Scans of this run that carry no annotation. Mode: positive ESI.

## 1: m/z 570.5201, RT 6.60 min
```
111.0786 47
133.0374 203
140.9318 52
166.0275 41
177.0487 108
199.0547 51
203.0656 41
221.0612 152
223.0768 46
228.0732 41
239.0394 65
239.0609 39
265.0738 67
271.1652 101
274.0911 41
315.1743 59
327.0842 59
336.9904 82
339.0799 41
346.0334 44
365.0033 52
371.0961 233
372.0988 88
373.1093 67
538.1439 69
538.6518 106
539.1486 57
541.1923 42
545.5898 42
549.1277 49
551.2228 54
553.2351 999
554.2387 371
555.2466 77
560.1490 42
568.2374 93
```

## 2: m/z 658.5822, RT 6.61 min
```
132.9913 213
176.9860 172
177.9904 50
183.0820 57
220.9804 138
227.0804 34
242.9867 29
251.9944 28
264.9740 109
271.0715 76
272.0707 36
282.9714 29
308.9670 61
310.9822 32
315.0647 132
316.0665 43
318.9911 29
352.9643 92
366.0377 28
384.9520 28
396.9585 94
414.9479 41
458.9536 269
459.9514 50
460.9544 38
468.9908 30
509.0446 32
543.0001 48
560.9986 214
561.9973 129
597.0290 39
617.8779 29
641.0267 999
642.0283 327
643.0312 68
656.8506 111
```

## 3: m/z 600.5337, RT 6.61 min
```
113.0495 25
127.0576 27
132.9909 284
133.9930 45
135.0008 25
161.0001 25
169.0733 66
174.9703 40
176.9859 308
178.9979 30
183.0821 34
213.0677 46
220.9812 106
257.0638 136
264.9752 93
271.0707 38
301.0587 144
302.0641 28
308.9716 75
309.9738 34
315.0667 41
316.0691 25
352.9655 36
364.8753 85
370.9607 26
396.9585 49
414.9602 182
415.9619 54
495.0327 28
539.0295 44
583.0259 999
584.0275 272
585.0356 58
586.0305 25
597.0330 120
598.0340 38
```

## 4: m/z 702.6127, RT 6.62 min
```
117.0073 73
118.0137 43
130.9781 44
132.9903 196
176.9897 70
183.0809 52
188.9536 43
220.9814 177
221.9795 53
226.9761 41
227.0719 53
232.9033 89
250.8977 67
264.9699 86
271.0747 58
308.9731 92
315.0682 75
323.9013 41
342.9160 46
364.8755 206
396.9595 41
440.9582 53
458.9463 44
484.9558 44
502.9467 127
503.9561 70
587.0024 81
604.9921 578
605.9986 128
641.0279 89
685.0224 999
686.0259 221
687.0272 81
700.0186 47
700.8352 82
701.0848 50
```

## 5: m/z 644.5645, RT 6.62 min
```
112.9244 182
125.0410 425
130.9729 175
132.9904 635
148.9539 250
176.9868 783
220.9825 547
227.0761 250
253.9575 182
257.0658 216
264.9729 412
271.0724 371
272.0707 371
308.9693 223
315.0686 324
316.0745 418
326.9721 189
364.8759 243
423.0984 182
429.0561 256
433.0041 203
458.9511 493
459.9577 182
471.4696 196
503.4900 182
545.2570 216
560.9952 351
562.0039 662
592.0151 189
615.5038 203
627.0244 641
637.4859 445
637.9918 236
641.0269 999
641.9773 189
642.0328 817
```

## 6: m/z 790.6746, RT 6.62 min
```
90.9914 81
113.0195 92
117.0062 78
132.9905 386
168.9829 103
176.9874 510
214.9267 85
218.9656 92
220.9794 223
228.9416 78
228.9832 89
264.9730 138
308.9695 347
315.0629 127
330.9862 99
352.9570 117
364.8788 117
383.9638 81
414.9739 81
439.0674 81
469.5598 85
536.0606 89
538.7790 81
540.9402 89
572.9507 120
589.8651 92
596.9677 85
613.1098 103
629.4723 96
631.9030 85
692.9863 92
726.8150 85
729.0189 85
773.0154 999
774.0106 599
775.0184 230
```

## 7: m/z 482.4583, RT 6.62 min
```
111.0364 67
127.0569 66
132.9904 322
133.9924 78
145.9910 35
154.9927 62
167.9863 50
176.9849 328
183.0836 41
198.9834 57
218.9665 55
220.9817 196
227.0742 46
238.9768 46
242.9784 75
264.9729 50
271.0737 48
272.0727 41
282.9742 613
283.9713 77
289.0724 49
315.0631 54
361.9633 48
377.0566 39
383.9623 54
392.4678 42
395.4436 50
431.0005 56
441.9540 40
449.9574 46
460.9471 48
463.0362 36
465.0476 999
466.0488 352
467.0550 46
480.8817 128
```

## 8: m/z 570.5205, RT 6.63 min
```
132.9910 237
176.9858 193
177.9870 21
183.0808 38
220.9809 93
227.0766 30
264.9768 53
271.0692 85
282.9734 24
308.9683 33
315.0656 73
316.0670 27
326.9716 30
336.8673 20
352.9642 22
370.9639 277
371.9667 60
465.0515 22
553.0383 999
554.0396 312
555.0432 68
```

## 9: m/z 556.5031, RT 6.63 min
```
101.9941 31
112.9794 41
117.0078 58
127.0576 33
132.9905 216
147.0128 34
161.0012 32
174.9709 29
176.9848 230
177.9874 33
187.9706 43
213.0708 39
220.9801 171
244.9644 33
257.0646 220
264.9743 82
301.0601 142
302.0643 42
308.9672 81
326.9704 38
346.0597 32
352.9663 38
370.9640 351
371.9645 86
451.0161 33
451.0449 33
458.4617 31
458.9638 31
495.0375 39
539.0316 999
540.0359 304
541.0402 137
549.4976 36
549.9947 33
553.0349 104
554.0436 117
```

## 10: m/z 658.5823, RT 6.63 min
```
132.9912 118
133.9971 32
174.9659 28
176.9860 220
182.0781 34
183.0837 70
204.9948 34
220.9822 91
251.9882 28
264.9716 36
271.0709 67
272.0760 42
283.9742 39
291.9280 28
308.9693 52
309.9781 32
310.9779 30
315.0652 86
352.9661 94
370.4121 29
371.9706 31
396.9661 78
409.9084 34
421.0491 40
440.9352 34
447.8986 29
458.9524 179
459.9579 82
460.9526 31
560.9993 54
583.0338 48
597.0344 40
641.0281 999
642.0306 436
643.0319 84
656.8503 29
```

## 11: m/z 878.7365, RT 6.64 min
```
90.9896 121
97.0379 126
114.9995 136
117.0052 199
132.9914 330
134.9952 121
176.9859 199
184.0141 112
194.9797 116
204.9778 112
220.9808 131
226.9642 116
261.8474 112
262.9645 112
265.9866 116
272.9914 165
308.9688 121
315.0669 174
328.7446 136
354.9572 112
396.9557 228
467.3746 116
487.2299 126
521.0283 131
780.9714 213
861.0024 999
862.0079 752
```

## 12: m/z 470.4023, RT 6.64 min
```
101.9935 32
127.0531 31
132.9909 145
165.9727 32
176.9861 98
220.9822 27
275.9572 51
282.9705 52
301.0576 46
321.0213 39
350.9471 29
361.9640 132
370.9738 136
372.9491 138
373.4529 69
451.0411 401
452.0429 172
453.0060 50
453.0354 41
453.5117 29
461.5101 814
462.0108 333
462.5096 98
463.0117 90
463.9854 344
464.4856 211
464.9834 53
468.0574 999
```

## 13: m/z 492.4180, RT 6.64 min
```
101.9947 75
132.9916 173
143.9724 71
176.9855 105
220.9799 53
231.9690 67
257.0571 45
271.0673 51
308.9657 53
326.9646 61
384.4521 55
392.4671 147
392.9742 67
393.4762 57
394.9464 124
395.4536 68
451.0449 49
455.0269 53
461.4995 49
475.0047 61
475.4935 57
483.5063 999
484.0079 397
484.5092 200
485.0126 75
485.9816 430
486.4821 236
486.9872 109
488.9680 108
489.0169 212
489.9731 80
490.0143 75
```

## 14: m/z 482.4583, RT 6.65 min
```
132.9909 211
176.9856 154
183.0794 38
220.9824 42
227.0755 24
238.9791 34
264.9774 48
271.0707 70
272.0730 22
282.9735 487
283.9767 49
315.0652 36
449.0071 25
465.0479 999
466.0495 263
467.0500 52
480.8782 38
```

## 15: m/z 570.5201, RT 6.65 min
```
111.0009 21
127.0558 27
130.9775 30
132.9908 186
133.9926 25
161.0017 34
176.9876 153
177.9869 45
183.0809 58
218.9693 21
220.9805 133
221.9872 28
227.0749 30
238.9774 28
264.9773 84
265.9786 28
271.0710 104
272.0670 26
282.9734 53
283.9791 23
308.9697 33
315.0637 72
326.9630 29
352.9690 58
354.4086 22
370.9636 323
371.9661 61
372.9739 35
421.0462 25
465.0490 50
509.0385 53
553.0391 999
554.0410 315
555.0455 107
556.0430 38
568.0427 35
```

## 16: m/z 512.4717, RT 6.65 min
```
128.0611 32
132.9911 322
133.9913 52
175.9806 35
176.9853 288
177.9844 50
183.0825 67
213.0689 74
220.9816 108
221.9795 37
222.9978 32
238.9778 67
242.9818 35
248.9905 33
257.0653 117
264.9769 53
273.9873 31
282.9754 68
297.9558 32
301.0599 97
308.9693 51
309.9734 35
315.0688 69
326.9696 265
327.9744 83
405.9618 99
414.4678 84
451.0525 49
495.0378 999
496.0396 333
496.9880 48
497.0450 76
505.5071 42
506.0052 44
509.0428 80
510.0542 36
```

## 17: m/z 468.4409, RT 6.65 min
```
113.0527 22
117.0051 29
127.0581 41
132.9910 290
133.9965 21
154.9885 21
169.0766 24
176.9854 185
177.9905 22
183.0816 29
194.9837 50
198.9823 51
213.0681 54
220.9809 80
238.9803 43
257.0662 142
258.0691 31
264.9756 54
271.0646 21
272.0701 32
282.9731 302
283.9776 86
301.0575 48
302.0619 21
361.9645 140
363.0497 44
370.9655 44
407.0443 55
416.9968 22
421.0543 21
451.0427 999
452.0435 220
453.0488 49
461.5097 47
462.0022 25
466.0481 40
```

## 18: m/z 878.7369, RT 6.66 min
```
96.0166 114
111.0379 109
118.0070 109
127.0586 162
127.9743 124
132.9915 285
146.9904 109
161.0045 181
176.9879 271
183.0806 185
220.9795 224
227.0690 109
264.9809 181
271.0672 314
282.9585 109
315.0672 219
318.9876 114
335.8414 119
352.9709 176
484.9514 171
603.8297 109
629.3678 124
634.9395 109
678.9307 152
683.9269 124
762.9796 119
770.6931 114
780.9702 571
781.0363 119
781.9700 205
795.9794 109
861.0035 999
862.0068 595
863.0053 281
870.7783 114
878.7391 128
```

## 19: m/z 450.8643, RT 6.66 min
```
113.0512 93
132.9898 399
176.9856 334
198.9852 115
209.9641 101
213.0748 90
220.9809 171
242.9800 99
257.0653 107
264.9771 141
271.0737 95
282.9744 92
297.9613 93
315.0709 95
339.9687 292
348.9735 154
350.9510 479
351.9512 112
352.9661 88
361.9694 259
436.9212 81
439.5133 731
440.0125 469
440.5148 182
441.9883 999
442.4884 509
442.9947 237
448.0174 281
448.5195 447
```

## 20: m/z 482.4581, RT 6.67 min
```
113.0929 22
133.0380 192
177.0486 135
183.1454 58
195.0542 26
199.0547 21
221.0604 64
227.1556 44
265.0692 44
271.1673 59
283.0744 638
284.0765 81
315.1788 59
384.0967 23
450.1276 30
465.2130 999
466.2163 282
467.2174 90
```

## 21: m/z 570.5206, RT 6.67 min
```
117.0481 29
127.1044 33
133.0383 190
155.0435 31
177.0485 149
183.1474 36
184.1473 23
221.0579 76
243.0645 26
265.0689 91
271.1625 61
283.0739 54
309.0767 30
315.1783 81
327.0850 50
371.0947 384
372.0952 61
373.0959 58
465.2127 20
509.2217 41
549.1243 22
553.2342 999
554.2366 315
555.2380 46
556.2435 20
568.2386 28
```

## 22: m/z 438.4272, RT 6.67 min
```
127.1025 40
133.0385 225
134.0412 23
151.0419 25
155.0421 52
177.0496 156
183.1456 43
199.0552 27
221.0591 78
227.1598 20
239.0636 871
240.0683 68
241.0733 24
271.1671 51
315.1780 49
340.0846 50
402.1104 31
406.1079 24
421.2019 999
422.2058 257
422.3004 23
423.2047 40
424.2047 24
```

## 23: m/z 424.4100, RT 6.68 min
```
127.1048 38
130.0338 38
131.0251 39
133.0388 112
134.0413 55
142.0383 38
151.0433 63
165.0300 38
169.1396 38
177.0501 201
183.1462 61
193.0540 38
199.0460 46
213.1476 57
219.0383 39
221.0536 47
239.0627 468
240.0680 140
243.0598 41
257.1519 82
258.1628 61
271.1733 41
301.1631 41
318.0819 107
319.0830 46
353.0910 61
364.9964 41
377.1968 49
379.2032 44
391.1823 61
404.0540 39
407.1914 999
408.1938 146
409.1926 47
421.2015 86
422.2060 58
```

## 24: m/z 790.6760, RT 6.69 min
```
113.1353 108
133.0857 210
177.1116 156
219.1208 75
221.1368 85
227.2368 65
265.1649 124
271.2608 96
315.2865 224
353.2160 75
441.2650 131
591.3569 130
693.4766 87
773.5622 999
774.5646 532
775.5705 99
```

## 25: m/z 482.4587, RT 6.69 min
```
133.0857 266
177.1124 110
178.1145 25
183.2092 52
195.1223 53
199.1221 28
221.1375 50
239.1479 40
271.2651 45
283.1747 521
284.1785 53
315.2888 70
316.2921 28
384.2319 27
450.2868 21
465.3782 999
466.3808 236
467.3892 44
```

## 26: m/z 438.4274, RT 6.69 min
```
113.1328 69
117.0919 37
127.1454 25
133.0845 366
135.0993 33
140.0273 22
141.1596 40
144.0745 22
177.1116 159
183.2097 75
195.1234 30
221.1415 50
226.0658 23
239.1485 973
240.1511 70
241.1529 26
243.1571 20
271.2614 40
315.2866 22
316.2916 23
327.2042 23
340.2100 31
377.3188 23
378.3305 23
420.3456 25
421.3515 999
421.4374 22
422.3544 270
423.3626 52
```

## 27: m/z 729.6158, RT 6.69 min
```
99.1174 116
117.0911 153
133.0857 618
141.1612 149
177.1123 771
178.1158 141
183.2095 406
205.1413 170
206.1468 116
219.1224 124
221.1387 912
223.1538 153
227.2395 228
239.1473 158
265.1653 373
267.1809 212
271.2626 639
309.1918 294
315.2884 614
353.2153 203
354.2170 153
359.3172 120
377.3240 253
384.2486 149
397.2383 315
398.2437 153
421.3558 129
441.2678 240
460.2780 124
503.3011 270
547.3300 999
548.3289 303
597.4489 240
663.4628 245
685.5202 191
686.5244 191
```

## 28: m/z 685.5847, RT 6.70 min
```
117.0922 78
127.1489 71
133.0859 999
135.1012 63
175.0971 88
177.1116 471
183.2093 212
205.1420 60
219.1198 100
221.1379 221
222.1456 62
223.1550 66
227.2357 103
265.1638 184
271.2635 252
272.2696 79
283.1725 61
309.1902 239
310.1933 86
315.2882 348
316.2943 71
353.2171 93
359.3148 74
397.2469 96
415.2438 57
415.2551 62
459.2782 72
465.3759 56
485.2959 56
503.3062 377
504.3127 105
535.4106 50
597.4617 53
598.4548 53
641.4871 65
683.4380 57
```

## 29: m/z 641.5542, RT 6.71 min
```
113.1282 144
131.0697 125
133.0857 999
175.0940 101
177.1119 768
178.1164 137
183.2121 127
219.1203 123
221.1375 655
223.1535 104
227.2391 144
228.2454 85
265.1634 217
266.1673 127
271.2638 332
272.2656 212
283.1682 87
309.1921 368
315.2886 384
316.2969 130
325.1968 987
326.2012 302
327.2030 266
337.1041 950
338.1086 219
341.1751 85
353.2146 108
371.2318 165
397.2419 125
415.2542 219
422.1564 94
441.2699 146
459.2811 950
460.2819 214
553.4227 146
597.4522 90
```

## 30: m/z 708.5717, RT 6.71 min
```
365.1351 999
704.5475 552
705.5458 719
```

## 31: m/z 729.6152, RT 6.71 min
```
117.0883 147
131.0700 97
133.0856 999
175.0952 155
177.1116 564
178.1131 183
183.2090 395
221.1391 593
265.1611 345
271.2598 378
272.2698 119
307.1732 108
309.1877 230
310.1994 180
315.2873 302
316.3000 108
353.2194 173
371.2242 155
391.1658 90
395.2857 93
397.2378 216
415.2273 93
441.2696 194
449.9148 93
459.2761 119
504.3121 108
514.8906 97
547.3297 539
548.3326 126
597.4577 104
663.4625 155
664.4674 147
678.8120 93
685.5051 165
686.5070 194
726.4299 129
```

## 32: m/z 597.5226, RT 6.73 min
```
111.0752 51
113.0926 152
117.0484 94
127.1046 59
131.0233 88
133.0390 994
134.0413 99
161.0659 68
163.0494 67
175.0347 98
177.0487 836
181.1275 47
183.1440 222
221.0590 484
222.0716 73
227.0457 94
227.1541 108
239.0655 65
265.0675 199
271.1654 341
272.1711 67
283.0757 88
309.0813 158
310.0830 67
315.1780 344
316.1794 93
327.0857 106
371.0972 142
372.1020 55
409.1115 54
415.1067 999
416.1068 150
465.2148 57
509.2245 119
510.2413 47
553.2348 75
```

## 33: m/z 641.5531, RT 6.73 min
```
113.0909 130
117.0491 172
133.0379 992
134.0425 149
161.0595 124
175.0329 202
177.0487 625
183.1442 147
219.0436 109
221.0577 441
222.0634 178
265.0692 149
267.0872 96
271.1673 248
272.1706 76
283.0776 88
309.0820 208
315.1758 317
316.1810 141
325.0837 904
326.0851 292
327.0878 216
336.9837 999
337.9859 204
341.0502 202
353.0947 134
354.1021 82
359.1914 111
365.0059 120
371.0963 86
397.1020 96
415.1088 199
459.1185 850
460.1222 319
553.2343 176
597.2523 88
```

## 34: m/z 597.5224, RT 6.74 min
```
113.0931 89
117.0499 108
125.0867 89
127.1022 91
133.0390 991
134.0390 87
161.0591 104
175.0352 83
177.0496 901
178.0525 106
179.0595 79
183.1453 262
184.1503 79
205.0744 73
221.0607 384
265.0710 424
271.1661 357
272.1672 104
283.0786 97
296.0848 87
303.1002 67
309.0854 120
315.1768 325
316.1858 207
327.0840 223
353.0918 91
362.1053 79
371.0991 177
372.0998 112
409.1629 75
415.1058 999
416.1127 219
421.2003 73
509.2285 89
553.2311 104
581.1946 77
```

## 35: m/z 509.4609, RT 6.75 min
```
111.0770 37
113.0911 104
127.1022 120
133.0381 806
134.0412 91
135.0553 36
161.0553 32
175.0335 56
177.0488 431
178.0530 67
183.1430 161
184.1495 53
188.0355 34
195.0548 46
205.0658 42
221.0592 200
223.0704 41
227.1515 41
239.0637 96
240.0691 84
265.0717 124
271.1646 63
274.0748 55
275.1124 32
283.0743 122
284.0776 58
309.0775 43
315.1775 116
318.1039 34
327.0850 999
328.0876 209
329.0874 81
385.0476 34
421.2035 49
465.2130 50
466.2159 37
```

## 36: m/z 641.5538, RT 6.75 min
```
117.0493 208
131.0249 176
133.0383 818
135.0547 149
158.0223 113
161.0585 167
167.0511 203
173.0283 113
177.0494 832
183.1464 538
219.0436 113
221.0582 737
227.1521 176
243.0671 131
245.0639 136
265.0692 420
271.1693 325
272.1712 185
309.0837 307
315.1810 370
316.1841 176
325.0826 475
336.9834 384
337.9853 127
353.0926 122
365.0135 190
369.0835 117
374.1340 113
397.0989 136
403.1996 149
416.1102 140
459.1159 999
460.1197 221
510.2349 131
569.0765 122
597.2281 154
```

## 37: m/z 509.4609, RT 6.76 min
```
112.1187 30
117.0889 61
127.1464 52
133.0853 503
135.0994 43
161.1169 51
177.1118 458
178.1154 62
183.2102 104
184.2112 47
195.8008 29
201.1505 29
205.1404 37
219.1132 31
221.1389 176
222.1414 43
227.2346 72
228.2332 44
239.1476 124
251.0844 32
257.1961 30
265.1656 38
271.2606 114
272.2712 51
276.1838 30
283.1762 169
305.1773 30
309.1913 58
315.2909 152
316.2924 58
327.2016 999
328.2069 147
329.2074 31
421.3597 36
422.3435 56
465.3653 48
```

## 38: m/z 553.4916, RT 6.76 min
```
113.1327 139
117.0900 54
127.1455 112
131.0681 57
133.0849 999
134.0876 100
135.1004 102
141.1644 67
161.1171 146
175.0931 62
177.1115 743
178.1159 121
183.2104 333
221.1366 453
227.2365 171
239.1459 118
263.2287 59
265.1652 125
267.1780 56
271.2605 302
272.2682 69
283.1736 136
296.1932 52
309.1873 118
315.2873 266
316.2938 59
327.2008 341
353.2180 87
371.2262 925
372.2338 218
403.3387 56
421.3565 67
465.3774 77
509.3951 74
510.4088 59
551.3400 59
```

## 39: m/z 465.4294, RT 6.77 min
```
111.1156 31
113.1308 29
117.0904 40
127.1462 59
133.0853 578
134.0881 75
135.0966 24
141.1622 39
142.1670 25
151.0965 31
177.1107 428
178.1136 33
183.2096 144
195.1219 97
209.0286 23
221.1387 60
228.2373 34
232.1235 23
239.1503 94
252.1671 28
260.0321 25
263.1545 25
265.1598 70
271.2591 73
273.2773 23
283.1750 999
284.1767 199
285.1783 38
287.1782 23
296.1888 26
315.2844 71
318.6909 24
319.1857 26
421.2050 25
421.3526 63
428.2784 26
```

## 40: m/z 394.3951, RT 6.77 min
```
113.1294 26
133.0858 170
177.1124 111
195.1221 999
196.1236 68
197.1244 32
271.2636 25
377.3264 507
378.3276 138
```

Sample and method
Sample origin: Homo sapiens
Instrument: maXis
Preparation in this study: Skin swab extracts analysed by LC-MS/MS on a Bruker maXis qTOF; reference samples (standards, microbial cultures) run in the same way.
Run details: material: skin swab
Dataset: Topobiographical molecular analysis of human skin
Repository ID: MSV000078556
